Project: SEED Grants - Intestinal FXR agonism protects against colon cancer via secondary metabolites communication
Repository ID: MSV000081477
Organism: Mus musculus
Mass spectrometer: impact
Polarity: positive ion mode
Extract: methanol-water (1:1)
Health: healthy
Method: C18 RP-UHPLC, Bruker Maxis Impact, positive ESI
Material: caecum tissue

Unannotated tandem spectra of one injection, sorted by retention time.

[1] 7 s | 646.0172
m/z = 451.407 644.014 646.016
Intensity = 44 999 123

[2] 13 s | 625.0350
m/z = 475.994 477.988 540.006 558.017 622.029 623.031
Intensity = 40 63 147 54 999 331

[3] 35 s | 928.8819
m/z = 186.080 199.105 204.082 217.115 276.144 277.141 405.106 434.176 580.234 855.371
Intensity = 79 165 118 135 999 100 74 89 144 78

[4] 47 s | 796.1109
m/z = 118.068 119.067 130.069 157.076 158.060 159.065 175.085 622.029 623.021 624.036
Intensity = 131 51 99 700 435 51 999 694 64 80

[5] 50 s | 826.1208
m/z = 188.070 205.097 622.029 623.032
Intensity = 295 65 999 126

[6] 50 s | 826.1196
m/z = 188.070 205.096 622.028 623.032
Intensity = 328 101 999 116

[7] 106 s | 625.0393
m/z = 477.988 540.005 558.020 622.029 623.033
Intensity = 51 134 41 999 352

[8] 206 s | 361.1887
m/z = 84.081 105.039 232.110 241.174 269.165 287.173 288.177 316.172 317.172 361.192
Intensity = 182 109 999 137 460 412 152 232 110 201

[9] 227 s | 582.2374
m/z = 124.034 175.119 210.126 211.133 212.136 215.136 264.121 289.132 329.172 349.178
Intensity = 58 62 159 999 57 84 64 63 64 57

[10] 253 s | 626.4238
m/z = 415.970 416.968 540.010 541.008 559.019 622.043 623.033 624.031
Intensity = 47 43 55 111 41 47 999 334

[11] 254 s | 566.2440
m/z = 119.087 131.078 183.107 195.105 210.122 211.134 241.189 251.173 277.074 529.325
Intensity = 89 102 83 153 89 999 92 84 293 93

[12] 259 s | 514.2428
m/z = 197.117 210.126 211.134 212.136
Intensity = 212 45 999 136

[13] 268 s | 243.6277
m/z = 91.050 146.061 171.081 171.109 182.094 183.101 184.105 197.119 210.092 213.153
Intensity = 74 65 68 61 279 999 83 356 70 65

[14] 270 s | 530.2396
m/z = 183.102 184.084 224.105 225.113 226.117 527.282 528.320
Intensity = 306 153 62 999 140 42 47

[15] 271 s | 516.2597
m/z = 197.116 210.126 211.097 211.133 212.136 516.256
Intensity = 174 63 103 999 224 48

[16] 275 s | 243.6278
m/z = 78.046 99.061 172.039 182.095 183.102 184.105 196.111 197.118 198.122 200.108
Intensity = 69 81 84 297 999 230 86 792 304 120

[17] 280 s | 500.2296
m/z = 183.103 184.087 210.091 211.097 212.098
Intensity = 122 94 62 999 165

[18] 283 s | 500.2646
m/z = 197.118 198.121 210.128 211.133 212.137 500.264
Intensity = 356 48 52 999 160 219

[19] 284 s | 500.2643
m/z = 196.111 197.118 198.122 210.127 211.097 211.133 212.101 212.137 500.263
Intensity = 61 584 79 68 394 999 65 144 144

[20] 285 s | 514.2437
m/z = 183.102 184.087 224.107 225.113 226.116
Intensity = 306 91 73 999 106

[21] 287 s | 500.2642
m/z = 197.118 210.127 211.098 211.133 212.137 500.265
Intensity = 124 48 66 999 159 59

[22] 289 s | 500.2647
m/z = 197.118 210.127 211.133 212.137 500.264
Intensity = 160 63 999 134 52

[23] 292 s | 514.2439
m/z = 183.102 184.085 224.108 225.113 226.116
Intensity = 279 105 73 999 204

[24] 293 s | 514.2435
m/z = 183.102 184.087 224.107 225.112 226.117 465.250 511.296
Intensity = 187 168 70 999 136 75 62

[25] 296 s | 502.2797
m/z = 183.102 184.085 196.111 197.118 198.121 211.097 211.134 212.101 212.136 502.279
Intensity = 91 70 103 999 149 924 690 192 122 451

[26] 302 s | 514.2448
m/z = 182.095 183.103 184.085 184.108 224.108 225.113 226.117 511.298
Intensity = 41 292 147 63 103 999 213 46

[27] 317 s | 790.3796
m/z = 105.071 106.075 121.065 147.063 267.121 387.179 388.184 403.241 409.162 410.164
Intensity = 999 120 483 181 461 705 230 120 927 265

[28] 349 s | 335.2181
m/z = 91.054 105.034 127.037 129.077 147.081 150.059 183.121 189.127 247.080 335.216
Intensity = 98 97 97 83 147 113 86 89 183 999

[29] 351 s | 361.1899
m/z = 117.070 132.081 144.044 145.047 156.082 188.144 198.127 216.137 217.141 289.176
Intensity = 79 163 429 64 70 62 103 999 156 97

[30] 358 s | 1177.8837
m/z = 339.267 357.278 358.281 375.288 376.292 785.591 786.594
Intensity = 72 999 307 207 51 182 90
